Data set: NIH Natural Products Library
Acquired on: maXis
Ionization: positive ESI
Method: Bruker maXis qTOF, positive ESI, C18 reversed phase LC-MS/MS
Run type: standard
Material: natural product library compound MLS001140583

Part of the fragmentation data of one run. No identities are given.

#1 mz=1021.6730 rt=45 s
107.961   4174
187.054   3979
475.889   3108
521.582   1165
539.788   3300
580.225   3496
631.751   3979
637.130   3786
716.812   2912
772.133   3203
796.889   3591
862.576   3010
944.002   9999
944.088   4077
944.993   3884
945.954   1650
1008.974   2038
1010.017   4272

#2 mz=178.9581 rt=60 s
101.000   9999
108.044   4433
115.967   1037
134.942   4812
140.956   3112
149.012   4245

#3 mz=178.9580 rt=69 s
101.002   9999
101.080   5375
131.969   4516
140.954   4624

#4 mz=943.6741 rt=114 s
132.988   7090
281.134   7458
305.811   6364
350.305   7821
465.857   2727
472.955   5454
515.709   9999
517.143   6185
538.823   2000
556.729   6548
602.372   4365
615.732   4545
623.788   4728
691.778   2909
708.064   9273
723.618   4365
737.788   6548
898.782   3455

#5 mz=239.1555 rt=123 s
97.991   7441
105.298   3488
138.957   9999
166.969   9765

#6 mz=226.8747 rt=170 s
101.945   3401
111.079   4741
116.970   3401
138.964   9999
156.973   4846
174.054   3918
184.962   4021
186.116   3298

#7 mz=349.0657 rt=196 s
142.983   7272
172.892   6180
180.097   8359
222.978   8178
238.076   6724
261.066   9999
265.150   2544
274.342   5269
284.841   6905
309.077   6724

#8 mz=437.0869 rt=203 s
158.067   8675
174.020   7924
186.823   4527
186.921   8302
208.915   8675
214.924   4527
254.059   6416
258.917   6789
270.849   8491
277.151   4151
301.113   9999
323.182   7167
330.884   7734
352.358   4905
364.015   9432
367.929   8113
368.884   6789
407.104   6226

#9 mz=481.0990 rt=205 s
103.053   5946
133.071   5538
171.060   5811
179.956   4596
194.074   6215
195.079   5134
245.064   4596
251.022   5676
257.985   5134
272.903   9999
274.919   6080
337.202   5134
407.232   2027
424.870   7161
477.237   3919

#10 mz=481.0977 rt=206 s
259.061   4915
268.998   6441
281.896   5424
285.285   5424
295.893   8307
314.768   4578
327.086   6441
331.163   5255
360.787   4578
365.859   5761
366.956   5935
369.190   4407
370.875   6778
392.417   5935
430.167   6104
435.753   8476
448.369   9999
467.552   6610

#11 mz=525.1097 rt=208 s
201.197   8184
213.871   8363
245.085   5091
246.868   8000
272.772   5275
279.951   9640
303.920   6364
316.844   6364
317.876   6364
341.238   9273
389.127   5275
428.855   7274
444.060   5638
456.098   5817
477.576   6001
506.221   9999
515.248   8184
520.625   5454

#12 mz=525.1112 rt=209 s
95.083   4633
191.022   4144
245.859   3535
263.141   6583
268.088   4023
282.953   4390
283.130   7439
305.908   4754
309.164   7439
313.325   3659
339.102   4023
352.888   4633
359.095   4878
364.888   6705
380.029   9999
389.253   6098
406.967   4144
470.046   6462

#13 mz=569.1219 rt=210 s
151.045   6715
175.045   4856
210.898   5854
230.143   5998
232.092   4856
240.129   5140
247.162   5854
258.075   9999
294.864   5000
310.030   6286
329.037   5569
360.794   4712
385.946   6715
421.027   5713
440.005   5998
445.374   4712
463.738   6286
566.227   5000

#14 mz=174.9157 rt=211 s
138.955   4753
140.942   4653
158.090   9999

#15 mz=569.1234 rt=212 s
156.953   5294
178.988   5147
187.005   5294
217.064   5735
228.104   4117
236.947   4117
274.958   6323
280.934   7499
283.857   4705
287.150   4411
340.837   9999
353.235   7205
395.885   9411
399.012   5882
421.006   4264
426.102   7352
483.229   4117
560.765   4411

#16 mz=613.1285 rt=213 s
128.997   3136
214.917   8230
249.809   6664
293.914   6468
305.939   8426
339.127   9014
377.832   4115
378.827   6468
381.026   8230
384.964   7839
385.374   8035
391.167   7447
396.035   6468
412.987   6468
457.880   9601
476.775   9999
499.139   4507
569.451   7251

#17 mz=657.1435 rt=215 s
192.038   4906
232.058   6983
262.947   8301
267.150   5848
277.035   2641
326.946   9999
358.944   4906
400.950   4527
440.890   5472
457.795   8115
505.008   8115
524.077   3961
529.526   2263
535.829   3774
568.340   6417
655.349   4906

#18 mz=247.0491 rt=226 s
107.051   5385
109.101   4394
113.931   4174
115.053   3845
116.933   4834
120.046   4174
128.086   5712
129.072   4284
145.060   4724
147.079   5273
151.040   9999
155.054   5493
168.948   6591
172.079   4724
174.069   4284
187.073   5932
191.071   6371
200.875   6152

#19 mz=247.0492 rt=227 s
107.045   4035
109.102   5351
115.056   4912
117.073   3772
119.045   3420
121.098   3596
128.064   4384
128.986   3684
147.078   5790
151.042   6576
157.060   4472
165.052   7631
173.062   9999
177.057   4211
180.918   4648
187.073   4211
191.069   4472
192.930   3508

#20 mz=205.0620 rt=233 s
98.972   4018
129.070   3303
131.044   3840
132.873   1161
146.080   4553
159.087   3125
163.078   3034
173.060   9999
181.001   2590
185.075   3303
188.057   3215

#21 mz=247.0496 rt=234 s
103.054   3838
107.049   6308
109.099   3283
115.054   4797
117.071   6381
119.086   3320
121.062   2693
127.056   4096
128.063   5239
131.049   4021
132.056   2729
145.064   3025
146.073   4648
147.043   5092
147.078   6825
151.038   9999
165.051   2619
173.059   9296

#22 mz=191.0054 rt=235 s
101.078   4694
103.057   9999
107.049   5000
115.054   7753
117.068   5712
119.084   2959
126.049   3366
128.063   3674
131.050   8368
145.069   3774
145.090   4489
146.065   3264
147.053   4082
147.079   4387
150.071   4387
156.087   3979
173.058   5000
178.999   4592

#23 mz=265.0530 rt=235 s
105.065   3984
107.048   4453
114.955   3828
117.072   7655
119.085   4765
121.065   3750
128.063   3672
132.054   3593
133.062   4687
138.984   3828
147.053   4296
147.080   9999
148.086   5312
151.035   6952
165.051   4609
174.065   4453
179.033   3593
205.132   4609

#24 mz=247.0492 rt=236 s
101.953   2937
107.049   9999
109.102   3938
115.051   3249
117.070   4936
119.089   2937
130.042   3501
132.061   3874
144.057   2812
145.064   2688
147.082   5248
162.974   3188
172.061   3686
173.064   6938
174.916   3813
176.044   2876
192.072   2624
234.094   3061

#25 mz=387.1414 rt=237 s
106.878   996
115.945   916
129.018   777
130.994   657
158.929   996
178.117   1295
179.120   478
181.047   976
205.130   9999
205.175   677
206.133   2430
219.028   1116
223.135   956
239.047   1075
248.839   737
248.880   717
308.172   597
350.264   618

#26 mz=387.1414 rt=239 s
164.985   1494
167.206   1523
178.118   7441
179.126   1034
190.019   1437
196.142   1293
196.990   1407
199.147   804
205.129   9999
205.180   431
206.129   1350
246.155   1293
272.046   776
272.923   1178
276.115   1034
276.859   1293
280.951   920
306.912   1781

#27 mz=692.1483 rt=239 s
253.130   8630
298.181   8630
338.135   6473
353.078   6278
371.212   6473
372.033   8238
376.063   8630
376.862   7256
378.963   5882
380.285   9999
399.207   7060
405.984   7060
469.335   6278
490.973   6865
508.781   8434
566.175   5491
580.994   6473
606.717   8630

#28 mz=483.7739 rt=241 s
103.037   8197
114.968   6401
153.013   7797
163.027   7402
177.908   7201
293.856   9999
310.997   6201
349.036   7597
349.173   5600
350.387   6601
368.876   6601
372.182   2400
383.081   5400
400.162   7402
428.492   6601

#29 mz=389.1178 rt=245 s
123.050   8214
129.063   5181
135.000   9999
149.022   5892
218.937   2680
224.076   5359
230.960   5000
235.067   7503
238.918   7859
253.935   4287
255.142   4107
257.196   8214
258.932   6074
290.004   9466
299.010   5892
361.271   7322
364.266   8214
387.226   5892

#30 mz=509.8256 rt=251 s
128.950   1867
135.002   9999
137.929   5932
184.880   5053
268.871   4065
287.015   4834
318.139   1977
324.231   1318
329.141   3405
338.154   4174
355.191   3735
373.462   4724
430.848   3845

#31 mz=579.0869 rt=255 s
115.036   3186
160.119   4296
169.058   6147
188.109   3110
206.117   3481
231.992   3110
260.124   9999
261.140   2741
275.936   2888
277.149   5112
301.884   2964
303.134   7480
305.929   2888
342.862   2815
354.883   3037
389.174   2888
410.194   3703
494.871   3110

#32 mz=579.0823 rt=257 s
95.011   2312
160.108   5000
186.095   3171
188.105   3601
202.130   2473
206.113   5000
207.121   2741
231.144   2741
232.104   2204
249.131   2312
257.131   5859
260.130   3708
277.150   9999
278.159   3708
281.943   2204
363.169   2688
374.169   3547
577.163   2365

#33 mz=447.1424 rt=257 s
119.089   8935
144.985   8512
189.104   8935
189.934   8935
197.997   8512
203.942   9363
227.083   4895
250.191   2553
304.198   9149
321.985   9149
336.125   8299
344.098   4042
345.239   9999
353.071   7448
370.863   6170
379.964   7448
445.248   5957

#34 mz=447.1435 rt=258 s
108.102   5788
138.051   6315
149.022   7194
158.055   6140
219.087   9999
227.942   6667
232.948   5261
252.931   5087
271.069   6667
303.096   7717
304.049   5261
359.386   5439
372.840   2807
381.751   5261
382.918   3157

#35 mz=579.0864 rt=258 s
102.922   2149
123.838   2336
143.084   4253
152.084   2242
169.059   2430
170.060   2055
206.122   3925
225.936   2103
231.099   2149
233.103   2055
257.125   2055
260.131   3225
261.128   2524
277.154   9999
278.150   4860
279.146   3925
303.138   2242
353.966   2290

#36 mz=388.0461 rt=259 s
112.116   1481
137.026   1420
145.064   1420
173.062   2477
174.990   1692
179.036   1933
188.995   1481
191.068   9999
192.074   2597
203.073   7250
230.944   1510
231.066   2114
239.928   1661
248.092   8730
249.095   2507
250.084   1481
342.168   2477
343.161   1813

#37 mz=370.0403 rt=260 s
102.096   5107
119.089   4680
167.995   6596
175.071   4787
180.103   3830
191.069   9999
192.073   4787
199.178   5532
203.072   8295
210.861   4680
231.023   4043
231.080   5532
248.090   4680
285.080   3723
292.892   4362
305.154   5000
313.203   5639
342.161   3935

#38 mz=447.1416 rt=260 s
105.034   6898
138.121   7934
177.087   7068
187.103   6552
209.087   6378
234.954   6032
276.016   5690
282.940   9999
291.096   7414
322.681   7934
337.144   7239
342.173   7068
343.179   6032
345.077   6207
354.134   6723
390.102   6032
444.123   7239
445.269   5690

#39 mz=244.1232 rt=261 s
103.065   5668
127.910   6557
132.058   5556
142.031   6777
144.083   6332
146.094   6113
147.077   9999
149.083   5556
155.034   4443
159.070   4777
172.113   5331
174.067   6000
179.050   4443
185.083   4443
191.077   5776
203.066   5776
216.942   4887
230.020   5000

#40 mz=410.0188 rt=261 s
158.921   3583
161.049   5280
178.982   3772
197.046   3489
197.080   3489
204.070   4151
206.994   3867
209.041   4621
215.061   3678
233.093   4337
241.086   3867
248.094   9999
254.989   3962
264.885   3583
266.799   3112
294.857   3112
305.028   3772
338.820   4056

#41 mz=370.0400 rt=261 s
98.137   3305
111.039   3872
117.071   7255
143.129   5082
147.077   3386
163.077   3225
173.067   4597
177.121   4436
180.100   3547
191.072   3708
192.077   3628
192.121   3386
193.079   3708
203.067   9999
231.061   5727
248.089   3305
281.088   3305
336.979   3708

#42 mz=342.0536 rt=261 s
117.067   1744
119.015   1446
119.082   1446
133.066   1277
135.078   1319
138.004   1660
150.054   1234
163.078   1277
175.079   1701
188.046   1191
191.068   9999
193.074   1617
198.967   2127
201.056   1701
203.074   1617
215.043   1830
248.098   2680
279.006   1787

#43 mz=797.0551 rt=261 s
161.979   534
194.132   619
249.294   703
250.947   562
326.960   562
343.175   534
344.178   619
410.155   9999
411.161   2109
412.162   675
419.052   633
432.138   675
433.156   633
462.140   633
474.328   689
568.185   619
608.125   591
761.970   619

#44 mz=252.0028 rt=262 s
113.089   4553
115.066   3659
116.003   4106
119.084   3840
130.999   3750
132.060   5805
133.032   4909
147.041   4018
163.070   3840
165.023   4284
176.057   3840
189.230   5087
191.022   4196
191.068   9999
198.199   4643
223.019   3750
234.960   4284
248.089   6786

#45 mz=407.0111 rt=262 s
95.081   3642
112.895   3257
119.089   3410
161.031   3257
174.059   3488
180.034   3567
191.069   6435
196.061   3100
199.237   4340
231.060   5502
240.196   4030
248.090   9999
249.065   3332
249.190   4729
287.113   4419
310.075   3410
329.044   3567
398.126   3257

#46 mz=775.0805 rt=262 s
138.146   1094
165.901   937
191.068   1758
203.071   1601
207.063   1074
227.953   1016
235.952   976
248.087   3222
249.096   1172
342.168   9999
343.168   6445
343.226   918
344.175   1016
370.166   3750
371.181   937
410.170   976
550.795   1191
627.477   957

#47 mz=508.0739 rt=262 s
115.058   1428
138.851   1197
143.086   1135
159.120   1428
160.111   3718
190.088   1261
206.118   5000
219.260   1302
232.094   3908
233.105   1471
234.109   1177
257.126   6132
258.135   3130
260.125   1135
303.132   9999
304.130   1975
396.004   1302
505.326   1407

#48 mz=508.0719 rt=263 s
143.085   3654
144.088   2419
160.111   5620
161.116   1478
188.101   2258
188.120   1478
204.103   1936
206.118   5620
207.117   3225
214.124   1451
232.096   3386
257.128   3872
258.127   2285
260.129   1398
261.136   1290
303.130   9999
304.137   1800
462.132   1990

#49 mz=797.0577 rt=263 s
158.961   482
230.004   501
261.105   562
310.377   471
334.947   511
342.167   1023
343.189   431
358.865   411
370.183   672
403.105   411
405.206   411
410.155   9999
411.158   1415
413.230   411
428.074   421
432.135   1023
540.080   421
622.233   542

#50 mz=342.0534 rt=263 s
107.049   3332
112.111   2990
115.053   3161
117.067   2905
119.082   3076
132.058   3076
155.086   3332
175.068   2392
176.044   2734
187.095   2649
191.071   9999
203.067   5043
204.075   3845
248.094   5385
249.068   3503
268.016   3076
287.295   854
325.350   3418

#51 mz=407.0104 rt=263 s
95.085   3845
153.116   3923
173.050   3308
177.105   3154
190.997   3154
191.067   3462
192.071   2846
201.033   2846
203.072   9770
204.078   3308
212.062   2922
231.063   6078
232.079   3999
248.090   8232
249.036   3076
254.065   3537
339.160   3769
342.165   9999

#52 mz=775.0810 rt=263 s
124.156   828
155.202   793
164.124   983
191.066   1431
203.071   983
203.107   897
231.067   1207
248.089   2396
249.095   2466
260.094   1759
325.738   793
342.168   9999
343.166   2585
344.180   914
370.166   1880
410.163   828
432.137   1844
556.602   879

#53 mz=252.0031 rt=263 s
96.089   6186
107.047   5566
121.000   5361
121.062   5566
132.088   4226
146.995   4433
150.982   5361
151.037   5053
161.016   5668
162.070   4741
165.017   4226
179.035   7011
182.071   5053
191.067   8866
192.079   4741
197.043   5668
203.061   4948
248.092   9999

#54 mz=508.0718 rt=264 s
127.047   2389
143.085   5146
160.112   5864
161.117   1305
174.096   1355
174.942   1478
204.098   1428
206.116   4926
207.118   4065
214.127   2290
232.096   8593
233.097   1723
257.126   7460
258.126   1551
303.131   9999
304.140   2463
305.139   2069
325.989   1330

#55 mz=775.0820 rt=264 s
117.004   450
140.107   460
191.074   666
203.069   1972
227.161   450
231.061   712
232.064   568
248.091   2090
249.098   856
260.091   793
263.985   676
342.169   9999
342.902   460
343.170   3838
344.009   460
370.164   1658
432.133   576
486.152   460

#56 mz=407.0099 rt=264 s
95.953   1484
108.054   1838
122.070   1806
124.117   1548
153.107   1484
190.058   1420
190.981   1612
191.069   3225
194.044   1806
197.049   1451
214.076   2451
215.056   3130
232.074   1612
248.093   9999
259.025   1581
260.092   1774
271.262   1516
342.168   4870

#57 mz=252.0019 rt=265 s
95.087   2705
97.991   2893
107.053   2705
133.034   2766
146.068   3396
151.036   3144
163.073   2956
168.790   3144
173.064   3711
174.080   2705
177.988   2829
191.071   9999
215.055   6664
217.018   3208
223.025   3459
248.091   5722
249.030   3020
249.093   2893

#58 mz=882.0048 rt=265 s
181.840   612
220.151   637
233.875   624
343.326   535
356.246   599
359.269   713
363.438   624
410.155   9999
411.163   4152
432.140   8930
433.139   1554
433.180   1999
494.216   701
495.136   1478
495.142   968
518.592   649
527.706   573
818.606   573

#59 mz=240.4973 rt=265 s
105.038   4741
107.051   3620
117.069   3879
117.936   4397
125.165   3017
142.036   3964
145.062   4397
147.046   4655
162.979   2500
168.989   3276
179.230   1638
191.069   9999
193.071   4138
208.067   4311
223.004   2932

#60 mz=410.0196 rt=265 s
157.003   5949
191.072   6708
196.078   6075
203.062   6455
224.059   6075
227.005   6202
227.071   5822
231.071   5949
232.101   7088
248.033   6835
248.088   9999
257.034   5696
269.071   6961
318.022   5822
335.217   5442
341.088   5696
342.169   6708
404.390   6328
